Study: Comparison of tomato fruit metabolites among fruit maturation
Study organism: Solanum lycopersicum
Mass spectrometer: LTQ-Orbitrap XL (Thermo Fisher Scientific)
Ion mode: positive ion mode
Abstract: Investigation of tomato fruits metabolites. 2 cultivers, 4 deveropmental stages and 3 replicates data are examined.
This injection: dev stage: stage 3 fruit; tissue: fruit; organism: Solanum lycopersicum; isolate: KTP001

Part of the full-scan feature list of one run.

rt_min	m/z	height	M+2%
0.72	125.040	7.8e4	-
0.72	335.781	7.4e4	-
0.72	658.128	7.2e4	-
0.72	254.942	7.1e4	-
0.72	129.979	7.0e4	-
0.72	199.340	6.8e4	-
0.72	578.396	5.1e4	-
0.74	122.537	3.0e5	-
0.74	249.046	2.9e5	-
0.74	189.097	2.6e5	-
0.74	130.965	2.6e5	-
0.74	218.984	2.5e5	-
0.74	426.901	2.3e5	-
0.74	102.034	2.2e5	-
0.74	112.112	1.9e5	-
0.74	231.035	1.8e5	-
0.74	398.906	1.7e5	-
0.74	160.993	1.7e5	-
0.74	113.532	1.5e5	-
0.74	145.017	1.4e5	-
0.74	102.970	1.4e5	-
0.74	107.001	1.3e5	-
0.74	578.057	1.3e5	-
0.74	578.158	1.2e5	-
0.74	143.050	1.2e5	-
0.74	402.936	1.2e5	-
0.74	190.076	1.2e5	-
0.74	199.255	1.1e5	-
0.74	578.101	1.1e5	-
0.74	286.958	1.1e5	-
0.74	472.246	1.1e5	-
0.74	186.044	1.1e5	-
0.74	578.176	1.0e5	-
0.74	577.989	9.9e4	-
0.74	119.014	9.3e4	-
0.74	174.025	9.3e4	-
0.74	263.933	9.2e4	-
0.74	578.193	9.1e4	-
0.74	149.048	8.4e4	-
0.74	220.981	8.1e4	-
